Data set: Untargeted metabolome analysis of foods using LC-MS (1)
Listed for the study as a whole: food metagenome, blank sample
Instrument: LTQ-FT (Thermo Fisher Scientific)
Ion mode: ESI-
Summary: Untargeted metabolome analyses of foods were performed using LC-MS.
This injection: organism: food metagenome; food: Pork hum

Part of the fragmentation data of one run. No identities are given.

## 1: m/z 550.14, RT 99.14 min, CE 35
201.86=15
219.84=77
453.67=7
454.30=100
503.35=5
504.32=4
506.36=9
514.18=27
531.20=3
532.23=6

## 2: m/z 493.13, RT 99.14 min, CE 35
454.25=48
455.39=44
456.27=100
457.23=84

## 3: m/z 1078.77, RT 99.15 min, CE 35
620.30=2
645.88=2
748.48=34
749.65=68
750.62=100

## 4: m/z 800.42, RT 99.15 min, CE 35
454.35=31
455.42=34
456.32=75
468.13=39
469.20=54
470.23=100
754.40=10
762.58=21
763.58=23
764.53=30

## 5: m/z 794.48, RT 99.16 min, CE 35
464.31=3
741.41=2
748.53=47
749.52=100
759.34=4
777.41=2

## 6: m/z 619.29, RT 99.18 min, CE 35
241.02=23
259.33=10
303.28=100
304.34=18
315.18=40
316.15=4
333.14=3
439.24=49
440.40=10
574.21=6

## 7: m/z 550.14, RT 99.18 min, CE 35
201.88=12
219.78=61
453.16=3
454.32=100
505.34=3
506.28=3
512.21=3
514.31=34
531.27=3
532.26=3

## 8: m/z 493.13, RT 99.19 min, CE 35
454.27=44
455.31=34
456.25=100
457.21=63

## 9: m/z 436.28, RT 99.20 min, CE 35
140.00=4
152.92=3
196.00=100
197.04=6
239.27=11
393.35=9

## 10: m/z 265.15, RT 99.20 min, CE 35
96.80=100
246.98=3

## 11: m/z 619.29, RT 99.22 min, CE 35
223.05=3
241.03=24
259.34=16
303.36=100
315.09=35
333.16=2
436.38=7
439.31=47
601.51=2

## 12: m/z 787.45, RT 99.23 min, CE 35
441.33=3
454.19=9
455.40=20
456.22=100
457.29=27
748.61=7
749.46=4
750.58=10
751.58=6

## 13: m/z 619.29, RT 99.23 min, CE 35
241.08=24
259.30=10
260.31=4
303.28=100
304.31=24
315.10=42
333.18=4
439.21=50
440.33=12
574.17=8

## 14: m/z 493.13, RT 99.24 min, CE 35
454.30=50
455.39=40
456.32=100
457.32=63

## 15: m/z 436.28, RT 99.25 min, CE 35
140.03=5
152.94=3
195.98=100
197.12=6
239.21=12
240.38=3
393.29=8

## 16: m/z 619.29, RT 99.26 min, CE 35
223.08=3
241.10=20
259.31=10
303.37=100
315.10=39
436.36=5
439.28=47
551.36=3
572.97=3
582.78=3

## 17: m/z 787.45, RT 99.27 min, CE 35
441.27=3
454.27=9
455.49=18
456.27=100
457.24=16
748.54=7
749.71=4
750.55=10
751.65=4

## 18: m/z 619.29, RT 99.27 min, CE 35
223.04=4
241.10=27
259.35=10
303.25=100
304.26=23
315.06=48
316.08=4
439.25=57
440.32=13
574.15=12

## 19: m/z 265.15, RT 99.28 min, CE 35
96.81=100
246.95=2

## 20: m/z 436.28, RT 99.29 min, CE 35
139.93=5
153.00=2
195.97=100
197.08=5
239.23=12
240.29=2
393.39=8

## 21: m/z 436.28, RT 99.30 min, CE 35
140.03=5
152.90=3
196.01=100
239.24=12
393.33=7
417.41=2

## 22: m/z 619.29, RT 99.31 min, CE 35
222.97=2
241.02=25
259.30=10
303.23=100
315.07=37
333.13=2
436.37=9
439.34=45
601.35=2

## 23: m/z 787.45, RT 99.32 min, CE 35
454.08=11
455.15=6
456.21=100
457.27=22
748.45=3
749.65=5
750.75=8
751.56=4

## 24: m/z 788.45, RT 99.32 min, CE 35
279.27=15
329.34=16
455.32=13
456.30=100
457.22=93
458.32=61
749.51=11
750.58=12
751.61=14
752.60=8

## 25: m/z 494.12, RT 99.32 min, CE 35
436.38=17
455.39=49
456.26=100
457.22=81
458.17=79
475.36=2
477.34=3
479.36=7

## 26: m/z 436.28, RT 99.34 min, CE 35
139.99=4
152.89=3
196.04=100
239.31=11
393.29=6
417.37=3

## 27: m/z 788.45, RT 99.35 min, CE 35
279.26=12
329.41=12
454.25=7
455.26=9
456.27=93
457.21=100
458.22=58
749.60=7
750.59=14
751.54=11

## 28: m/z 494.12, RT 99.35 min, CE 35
436.34=19
455.40=28
456.31=100
457.26=51
458.28=72
476.32=2
477.29=2
479.23=9

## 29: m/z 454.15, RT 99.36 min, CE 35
200.89=100
201.91=3
215.86=4
256.93=2
407.36=11
408.43=2
417.38=3
419.28=8
435.22=2
439.31=29

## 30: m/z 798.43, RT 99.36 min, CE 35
454.34=100
467.46=8
468.19=92
495.26=6
497.38=6
675.44=7
750.65=5
751.59=82
752.50=35
762.50=50

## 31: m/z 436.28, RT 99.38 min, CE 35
140.04=5
152.96=3
196.02=100
239.26=14
393.36=9
421.29=2

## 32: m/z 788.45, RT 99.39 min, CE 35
279.31=17
329.33=12
455.18=13
456.21=100
457.26=90
458.22=74
749.56=10
750.54=19
751.53=13
752.57=7

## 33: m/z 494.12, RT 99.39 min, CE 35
436.49=22
455.31=31
456.26=100
457.24=65
458.21=69
475.38=3
476.28=3
479.20=8

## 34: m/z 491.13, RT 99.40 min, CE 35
452.20=2
454.24=100
455.21=58
456.20=2

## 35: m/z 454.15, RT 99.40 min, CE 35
200.83=100
201.91=3
215.98=5
218.96=3
407.30=9
408.46=3
417.28=3
419.38=10
437.28=2
439.35=31

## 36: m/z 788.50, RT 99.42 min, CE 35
279.34=22
329.38=25
455.36=12
456.33=100
457.27=88
458.22=74
749.57=9
750.55=21
751.54=14
752.57=9

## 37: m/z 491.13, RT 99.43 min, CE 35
454.23=100
455.22=39

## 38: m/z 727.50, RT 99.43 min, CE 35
295.26=100
311.27=10
368.87=5
405.12=5
449.70=5
589.63=7
607.69=14
680.88=36
681.58=20
691.12=5

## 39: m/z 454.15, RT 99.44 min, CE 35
200.82=100
201.86=3
215.97=5
243.02=3
256.85=3
407.39=15
408.36=3
417.35=5
419.35=7
439.30=25

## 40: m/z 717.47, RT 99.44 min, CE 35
493.19=6
531.09=6
663.45=5
670.23=7
673.21=6
680.60=100
681.59=28
682.63=38
698.51=9
700.45=12

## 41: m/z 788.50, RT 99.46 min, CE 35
279.30=23
329.35=28
455.51=15
456.32=100
457.34=99
458.23=82
749.62=15
750.69=17
751.56=20
752.57=12

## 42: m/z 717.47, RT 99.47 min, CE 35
387.13=9
621.27=16
671.07=20
678.42=9
680.45=100
681.45=50
682.67=14
696.93=8
701.45=12
715.72=18

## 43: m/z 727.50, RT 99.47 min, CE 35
295.30=100
311.41=20
329.33=8
385.42=6
589.20=8
607.54=19
680.99=74
681.76=10
691.12=3
709.61=4

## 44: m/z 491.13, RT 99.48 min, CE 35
454.23=100
455.20=50

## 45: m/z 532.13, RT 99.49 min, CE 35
242.91=13
243.96=8
257.91=8
284.93=12
481.25=7
494.44=5
496.17=100
497.33=23
514.16=17
515.29=6

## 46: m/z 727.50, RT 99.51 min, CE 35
295.27=100
311.33=13
329.35=7
581.17=13
589.52=14
607.55=12
634.06=6
680.40=16
681.23=34
683.53=5

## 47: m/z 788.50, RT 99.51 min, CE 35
279.32=13
329.39=14
455.53=12
456.25=87
457.23=100
458.25=64
749.55=12
750.52=14
751.58=16
752.57=8

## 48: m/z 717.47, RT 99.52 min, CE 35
436.81=14
438.74=11
571.20=11
621.19=17
680.54=100
681.59=58
682.68=46
698.80=18
712.92=11
715.63=14

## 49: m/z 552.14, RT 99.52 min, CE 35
203.87=16
219.89=24
220.82=12
221.88=84
454.26=9
455.37=46
456.23=100
514.30=17
515.30=16
516.25=14

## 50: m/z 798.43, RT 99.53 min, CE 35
432.35=6
454.21=63
456.31=3
467.31=8
468.27=100
495.40=9
750.98=19
751.64=82
752.58=26
762.52=35

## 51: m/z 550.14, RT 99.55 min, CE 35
201.85=21
217.80=4
219.87=76
454.20=100
505.48=4
512.08=3
513.24=6
514.27=34
531.23=3
532.27=6

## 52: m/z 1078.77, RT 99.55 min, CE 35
748.59=43
749.55=58
750.58=100

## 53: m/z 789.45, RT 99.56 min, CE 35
279.25=21
329.30=27
330.36=6
456.27=30
457.29=41
458.20=100
459.27=25
750.54=14
751.56=7
752.52=7

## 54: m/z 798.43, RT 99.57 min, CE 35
432.39=4
454.14=78
466.47=4
468.22=100
495.23=4
530.46=4
675.60=4
751.51=77
752.68=28
762.49=52

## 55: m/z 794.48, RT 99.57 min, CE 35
420.27=2
464.29=9
465.30=5
495.18=3
681.39=2
748.66=56
749.55=100
758.61=3
759.47=3
777.91=2

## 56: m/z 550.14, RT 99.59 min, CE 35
201.83=13
219.87=63
454.19=100
505.35=3
512.35=4
514.14=36
531.97=2

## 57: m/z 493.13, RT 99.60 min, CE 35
454.28=49
455.47=26
456.26=100
457.21=47

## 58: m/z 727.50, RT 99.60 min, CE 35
295.26=100
296.37=15
311.31=15
312.24=6
329.46=6
589.35=7
590.33=6
680.65=6
681.30=50
682.52=39

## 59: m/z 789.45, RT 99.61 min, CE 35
279.31=28
329.29=44
330.27=5
456.22=32
457.27=42
458.23=100
459.33=36
750.43=11
751.48=15
752.52=8

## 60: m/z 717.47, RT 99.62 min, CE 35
295.23=13
386.95=14
672.24=16
674.42=10
680.47=29
681.72=40
682.58=100
683.59=12
699.37=10
700.26=23
